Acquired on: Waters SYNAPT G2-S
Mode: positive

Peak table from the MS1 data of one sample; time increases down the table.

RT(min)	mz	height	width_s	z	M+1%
28.24	526.366	4.9e2	4	-	-
28.24	327.200	4.6e2	4	-	-
28.24	249.148	4.3e2	8	-	-
28.24	211.132	4.1e2	7	-	-
28.27	551.333	1.1e3	7	-	-
28.27	452.594	1.1e3	9	-	-
28.27	213.138	1.1e3	7	-	-
28.27	571.684	9.2e2	5	-	-
28.27	497.037	6.4e2	7	3	76
28.27	135.082	4.1e2	5	-	-
28.27	619.862	3.7e2	7	-	-
28.27	525.629	3.7e2	7	-	-
28.28	545.653	6.2e2	9	-	-
28.28	254.171	6.1e2	6	-	-
28.28	591.862	5.8e2	6	-	-
28.28	702.879	5.7e2	3	-	-
28.28	658.909	4.9e2	3	-	-
28.28	677.357	3.9e2	4	-	-
28.28	540.318	3.8e2	6	-	-
28.28	323.185	3.7e2	4	-	-
28.28	560.367	3.7e2	6	-	-
28.29	645.967	8.3e2	6	-	-
28.29	437.258	7.3e2	1	-	-
28.29	537.657	6.7e2	8	-	-
28.29	694.913	5.9e2	6	-	-
28.29	253.177	5.3e2	6	-	-
28.29	566.008	5.1e2	8	-	-
28.29	252.123	3.7e2	6	-	-
28.30	551.665	1.1e3	9	-	-
28.30	560.668	4.8e2	7	-	-
28.30	149.060	4.2e2	14	-	-
28.30	237.168	4.2e2	3	-	-
28.30	613.875	3.7e2	4	-	-
28.30	367.208	3.5e2	4	-	-
28.30	574.806	1.1e3	4	2	59
28.30	557.337	6.9e2	8	3	68
28.30	664.399	6.1e2	5	-	-
28.30	145.102	4.9e2	19	-	-
28.30	488.293	4.4e2	13	-	-
28.31	691.886	1.1e3	3	-	-
28.31	639.846	9.3e2	2	-	-
28.31	517.309	7.5e2	7	-	-
28.31	774.455	7.4e2	9	2	85
28.31	617.832	7.2e2	10	-	-
28.31	658.406	7.1e2	2	-	-
28.31	444.279	6.9e2	3	-	-
28.31	531.653	6.6e2	1	-	-
28.31	283.174	4.6e2	12	-	-
28.31	265.177	4.4e2	9	-	-
28.31	286.957	4.2e2	17	-	-
28.31	159.100	4.2e2	10	-	-
28.31	603.831	4.1e2	8	-	-
28.31	571.680	1.1e3	5	3	78
28.31	438.268	8.5e2	5	3	63
28.31	467.266	8.3e2	6	-	-
28.31	516.644	7.8e2	5	-	-
28.31	466.603	7.4e2	6	-	-
28.31	713.898	7.4e2	8	-	-
28.31	551.998	7.0e2	8	-	-
28.31	232.191	6.2e2	2	-	-
28.31	612.351	5.2e2	6	-	-
28.31	546.328	4.9e2	2	-	-
28.31	551.656	4.8e2	5	-	-
28.31	341.090	4.2e2	5	-	-
28.31	659.387	4.1e2	4	-	-
28.31	686.415	3.5e2	5	-	-
28.32	487.289	1.0e3	5	-	-
28.32	745.423	6.6e2	9	-	-
28.32	694.424	6.4e2	9	2	75
28.32	248.161	4.2e2	6	-	-
28.32	716.932	3.9e2	8	2	97
28.32	482.279	9.9e2	7	3	63
28.32	472.284	8.6e2	6	-	-
28.32	701.904	8.0e2	10	-	-
28.32	526.370	7.3e2	3	-	-
28.32	459.287	7.2e2	3	-	-
28.32	476.269	5.8e2	6	-	-
28.32	467.610	4.8e2	4	-	-
28.32	187.148	4.0e2	8	-	-
28.34	671.380	1.1e3	4	-	-
28.34	443.944	8.7e2	7	-	-
28.34	473.279	6.7e2	4	-	-
28.34	452.259	6.2e2	4	3	80
28.34	649.861	5.8e2	7	-	-
28.34	522.643	5.8e2	4	-	-
28.34	796.466	5.4e2	7	2	68
28.34	680.414	5.2e2	4	-	-
28.34	337.198	5.0e2	9	-	-
28.34	552.336	4.4e2	5	-	-
28.34	586.698	4.4e2	4	-	-
28.34	523.316	3.9e2	8	-	-
28.34	613.373	1.0e3	7	-	-
28.34	537.327	8.9e2	5	-	-
28.34	586.363	8.5e2	4	-	-
28.34	574.801	6.7e2	3	-	-
28.34	635.386	6.4e2	7	-	-
28.34	546.324	6.4e2	6	-	-
28.34	381.188	6.2e2	4	-	-
28.34	247.169	5.8e2	9	-	-
28.34	471.304	5.4e2	4	-	-
28.34	464.295	5.2e2	5	-	-
28.34	396.537	4.9e2	3	-	-
28.34	661.855	4.4e2	8	-	-
28.34	198.050	4.1e2	11	-	-
28.36	502.631	9.7e2	12	-	-
28.36	531.982	5.9e2	10	-	-
28.36	241.140	5.9e2	12	-	-
28.36	487.613	5.5e2	4	-	-
28.36	463.613	3.5e2	4	-	-
28.37	665.920	7.5e2	7	-	-
28.37	323.185	5.9e2	5	-	-
28.37	429.236	4.7e2	8	-	-
28.37	255.121	4.4e2	15	-	-
28.37	642.377	4.0e2	4	-	-
28.37	584.369	3.9e2	5	-	-
28.37	425.211	3.8e2	12	-	-
28.37	575.334	3.8e2	4	-	-
28.38	212.164	6.9e2	11	-	-
28.38	223.169	5.2e2	10	-	-
28.38	409.220	3.5e2	15	-	-
28.39	618.842	9.9e2	2	-	-
28.39	700.896	9.5e2	5	-	-
28.39	511.296	8.0e2	7	-	-
28.39	233.078	5.1e2	9	-	-
28.39	222.146	4.2e2	5	-	-
28.39	552.283	4.0e2	3	-	-
28.39	604.391	1.0e3	8	-	-
28.39	473.295	8.4e2	5	-	-
28.39	514.319	7.4e2	6	-	-
28.39	479.306	6.8e2	6	-	-
28.39	295.188	5.6e2	7	-	-
28.39	488.305	5.3e2	5	-	-
28.39	458.958	5.2e2	5	-	-
28.39	478.971	4.4e2	8	-	-
28.39	702.507	3.8e2	5	-	-
28.39	165.091	3.7e2	4	-	-
28.40	496.622	7.2e2	4	3	99
28.40	703.008	5.5e2	5	-	-
28.40	512.982	4.4e2	4	-	-
28.40	635.888	4.0e2	6	-	-
28.41	766.436	9.8e2	9	2	86
28.41	582.911	7.5e2	5	2	66
28.41	213.146	6.7e2	11	-	-
28.41	713.893	5.9e2	3	-	-
28.41	309.166	5.8e2	6	-	-
28.41	502.624	5.7e2	5	-	-
28.41	351.177	4.9e2	15	-	-
28.41	449.181	4.7e2	22	-	-
28.41	516.637	4.6e2	5	-	-
28.41	371.204	4.1e2	4	-	-
28.41	337.161	4.0e2	10	-	-
28.41	657.401	3.8e2	5	-	-
28.41	604.384	1.1e3	9	-	-
28.41	415.644	8.2e2	5	-	-
28.41	671.874	5.9e2	12	-	-
28.41	307.189	5.1e2	7	-	-
28.41	511.289	4.8e2	4	-	-
28.41	437.219	4.7e2	2	-	-
28.41	371.227	4.7e2	7	-	-
28.41	165.128	3.9e2	4	-	-
28.41	173.096	3.7e2	14	-	-
28.41	590.333	3.6e2	4	-	-
28.41	199.180	3.6e2	6	-	-
28.43	443.264	5.8e2	3	-	-
28.43	604.328	5.8e2	3	-	-
28.43	309.207	5.5e2	4	-	-
28.43	788.952	4.2e2	7	-	-
28.43	261.148	3.8e2	2	-	-
28.43	262.110	3.5e2	4	-	-
28.43	678.385	9.8e2	4	-	-
28.43	493.983	8.2e2	4	-	-
28.43	722.421	7.4e2	3	-	-
28.43	753.466	7.4e2	3	-	-
28.43	531.646	7.2e2	13	-	-
28.43	531.973	5.9e2	4	-	-
28.43	134.118	5.4e2	11	-	-
28.43	487.292	5.4e2	3	-	-
28.43	263.161	4.0e2	13	-	-
28.43	114.092	3.8e2	4	-	-
28.43	155.070	3.8e2	3	-	-
28.44	496.617	7.5e2	6	-	-
28.44	649.416	5.6e2	7	-	-
28.44	561.336	5.5e2	7	-	-
28.44	310.207	4.1e2	4	-	-
28.45	581.346	7.2e2	4	-	-
28.45	279.194	5.4e2	11	-	-
28.45	119.050	5.0e2	9	-	-
28.45	511.634	4.9e2	9	-	-
28.45	616.391	4.6e2	4	-	-
28.46	736.415	1.1e3	5	2	94
28.46	788.443	6.8e2	5	-	-
28.46	546.317	5.5e2	6	-	-
28.46	393.225	5.4e2	8	-	-
28.46	415.982	4.3e2	5	-	-
28.46	198.049	4.2e2	11	-	-
28.46	165.091	3.8e2	5	-	-
28.47	294.203	9.3e2	6	-	-
28.47	508.319	6.1e2	5	-	-
28.47	435.200	5.8e2	4	-	-
28.47	558.342	4.8e2	4	-	-
28.48	294.207	1.0e3	8	-	-
28.48	737.407	7.6e2	6	-	-
28.48	487.619	7.2e2	5	-	-
28.48	526.304	5.9e2	7	-	-
28.48	439.163	5.6e2	6	-	-
28.48	194.117	5.1e2	7	-	-
28.48	437.224	5.1e2	5	-	-
28.48	101.060	4.9e2	10	-	-
28.48	383.204	4.4e2	8	-	-
28.48	363.215	4.2e2	10	-	-
28.48	353.230	3.8e2	6	-	-
28.48	381.224	3.7e2	6	-	-
28.48	183.101	3.5e2	7	-	-
28.50	775.480	5.9e2	6	-	-
28.50	277.179	5.8e2	8	-	-
28.50	473.181	5.6e2	8	-	-
28.50	511.622	4.3e2	7	-	-
28.50	268.966	4.3e2	7	-	-
28.50	206.155	3.6e2	9	-	-
28.50	128.116	3.5e2	5	-	-
28.52	758.418	1.0e3	7	2	54
28.52	437.215	6.6e2	14	-	-
28.53	453.339	1.1e3	5	3	94
28.53	780.433	5.2e2	8	2	109
28.53	435.204	5.0e2	3	-	-
28.53	222.148	4.0e2	10	-	-
28.53	268.188	1.1e3	7	-	-
28.53	341.091	8.2e2	12	-	-
28.53	714.400	6.6e2	2	-	-
28.53	291.157	6.5e2	2	-	-
28.53	218.154	6.1e2	8	-	-
28.53	409.221	4.3e2	3	-	-
28.53	155.107	3.7e2	5	-	-
28.53	290.178	3.7e2	5	-	-
28.56	149.096	1.0e3	23	-	-
28.56	249.185	5.5e2	9	-	-
28.56	211.131	5.2e2	12	-	-
28.56	250.182	5.2e2	4	-	-
28.56	197.154	4.6e2	11	-	-
28.56	455.222	3.7e2	5	-	-
28.56	209.200	3.6e2	5	-	-
28.56	353.194	9.3e2	8	-	-
28.56	251.200	7.1e2	10	-	-
28.56	602.372	6.8e2	5	-	-
28.56	166.159	5.5e2	18	-	-
28.56	439.229	5.5e2	4	-	-
28.56	318.281	5.5e2	2	-	-
28.56	241.142	5.4e2	13	-	-
28.56	660.417	4.5e2	5	-	-
28.56	541.308	4.4e2	6	-	-
28.56	234.986	4.3e2	11	-	-
28.56	266.160	4.2e2	9	-	-
28.56	219.175	3.8e2	5	-	-
28.56	367.268	1.1e3	8	-	-
28.56	224.164	1.0e3	7	-	-
28.56	389.249	8.5e2	6	-	-
28.56	750.408	8.1e2	7	-	-
28.56	758.428	7.3e2	1	1	51
28.56	279.092	5.1e2	30	-	-
28.56	327.200	4.9e2	5	-	-
28.56	185.116	4.6e2	9	-	-
28.56	181.085	4.2e2	9	-	-
28.56	213.111	4.0e2	6	-	-
28.56	423.231	3.6e2	5	-	-
28.57	728.393	1.2e3	5	2	62
28.57	309.203	1.1e3	8	-	-
28.57	133.101	8.0e2	12	-	-
28.57	307.190	7.6e2	6	-	-
28.57	309.167	7.2e2	7	-	-
28.57	199.133	6.4e2	16	-	-
28.57	313.162	6.3e2	11	-	-
28.57	149.060	6.0e2	40	-	-
28.57	349.197	5.0e2	12	-	-
28.57	232.989	4.9e2	18	-	-
28.57	209.190	4.1e2	6	-	-
28.57	158.154	4.0e2	10	-	-
28.57	197.116	3.9e2	3	-	-
28.57	323.081	3.7e2	6	-	-
28.57	221.116	3.7e2	10	-	-
28.57	491.374	7.4e2	3	3	58
28.57	487.625	6.2e2	11	-	-
28.57	270.961	6.0e2	2	-	-
28.57	736.044	4.9e2	4	-	-
28.57	159.100	4.2e2	2	-	-
28.57	296.223	4.2e2	7	-	-
28.57	281.134	4.0e2	5	-	-
28.57	288.254	3.8e2	2	-	-
28.58	680.006	8.8e2	3	-	-
28.58	318.277	8.1e2	5	-	-
28.58	234.146	5.7e2	7	-	-
28.58	772.419	5.5e2	4	2	70
28.58	357.272	4.1e2	4	-	-
28.58	121.065	4.1e2	2	-	-
28.59	736.463	1.1e3	8	1	36
28.59	729.397	7.7e2	3	-	-
28.59	229.141	4.4e2	9	-	-
28.59	341.193	4.3e2	13	-	-
28.59	551.281	4.3e2	2	-	-
28.59	297.167	3.8e2	3	-	-
28.59	155.071	3.5e2	7	-	-
28.59	238.178	8.5e2	3	-	-
28.59	750.908	7.8e2	4	-	-
28.59	228.232	6.4e2	4	-	-
28.59	269.174	6.0e2	6	-	-
28.59	240.231	5.3e2	14	-	-
28.59	648.409	3.9e2	2	-	-
28.59	311.146	3.6e2	5	-	-
28.59	167.106	3.6e2	2	-	-
28.59	337.198	7.0e2	7	-	-
28.59	367.207	6.2e2	8	-	-
28.59	399.174	6.0e2	4	-	-
28.59	275.199	5.9e2	5	-	-
28.59	217.158	5.6e2	20	-	-
28.59	173.080	5.6e2	10	-	-
28.59	248.163	4.8e2	14	-	-
28.59	121.040	4.6e2	10	-	-
28.59	468.198	4.5e2	4	-	-
28.59	348.156	4.5e2	6	-	-
28.59	331.197	4.2e2	3	-	-
28.59	177.113	3.7e2	6	-	-
28.60	446.214	6.8e2	5	-	-
28.60	240.207	6.2e2	3	-	-
28.60	736.472	5.5e2	2	-	-
28.60	460.093	5.4e2	2	-	-
28.60	237.076	5.3e2	4	-	-
28.60	292.188	5.2e2	2	-	-
28.60	173.096	4.4e2	2	-	-
28.60	367.173	4.2e2	2	-	-
28.60	423.198	4.1e2	16	-	-
28.60	728.398	7.9e2	2	-	-
28.60	443.251	7.1e2	6	-	-
28.60	351.210	5.5e2	2	-	-
28.60	318.281	5.4e2	2	-	-
28.60	269.135	4.8e2	19	-	-
28.60	277.178	4.7e2	4	-	-
28.60	181.085	4.3e2	2	-	-
28.60	397.217	3.8e2	3	-	-
28.60	577.305	3.6e2	3	-	-
28.61	291.158	6.0e2	4	-	-
28.61	381.187	6.0e2	23	-	-
28.61	284.960	5.4e2	16	-	-
28.61	684.375	3.9e2	2	-	-
28.61	198.940	3.5e2	3	-	-
28.62	169.086	7.6e2	45	-	-
28.62	357.211	6.0e2	16	-	-
28.62	199.169	5.8e2	4	-	-
28.62	278.138	4.4e2	7	-	-
28.62	183.102	4.2e2	9	-	-
28.62	217.122	4.1e2	11	-	-
28.62	371.205	4.1e2	2	-	-
28.62	371.225	3.8e2	3	-	-
28.62	662.352	3.6e2	4	-	-
28.62	399.106	7.3e2	5	-	-
28.62	110.009	4.3e2	28	-	-
28.62	169.123	4.2e2	8	-	-
28.62	198.185	4.1e2	6	-	-
28.62	353.227	4.0e2	2	-	-
28.62	483.126	3.8e2	2	-	-
28.62	277.041	3.5e2	3	-	-
28.63	365.192	1.0e3	11	-	-
28.63	265.141	6.0e2	34	-	-
28.63	277.142	5.6e2	4	-	-
28.63	252.197	4.7e2	4	-	-
28.63	356.218	4.2e2	3	-	-
28.63	255.120	3.8e2	4	-	-
28.63	257.169	7.3e2	1	-	-
28.63	195.100	7.3e2	5	-	-
28.63	259.169	3.8e2	2	-	-
28.63	465.243	3.7e2	6	-	-
28.63	320.295	1.1e3	5	-	-
28.63	267.158	1.1e3	7	-	-
28.63	323.185	6.7e2	2	-	-
28.63	299.163	5.9e2	4	-	-
28.63	279.193	5.5e2	3	-	-
28.63	283.167	5.2e2	3	-	-
28.63	780.491	5.1e2	5	-	-
28.63	268.966	5.1e2	20	-	-
28.63	646.396	4.2e2	3	-	-
28.63	337.238	3.8e2	4	-	-
28.63	266.158	3.5e2	4	-	-
28.63	377.193	3.5e2	8	-	-
28.64	155.107	4.6e2	12	-	-
28.64	209.060	4.3e2	8	-	-
28.64	223.214	4.3e2	3	-	-
28.64	201.165	3.6e2	2	-	-
28.65	435.206	1.1e3	2	1	35
28.65	449.183	9.4e2	6	-	-
28.65	219.135	8.1e2	5	-	-
28.65	207.138	8.0e2	45	-	-
28.65	347.077	6.9e2	16	-	-
28.65	335.183	6.1e2	11	-	-
28.65	198.050	4.8e2	14	-	-
28.65	281.135	4.3e2	3	-	-
28.65	273.183	3.9e2	3	-	-
28.65	351.214	9.7e2	11	-	-
28.65	293.209	7.8e2	4	-	-
28.65	283.153	5.7e2	5	-	-
28.65	213.146	4.9e2	4	-	-
28.65	79.055	4.8e2	30	-	-
28.65	221.117	4.6e2	4	-	-
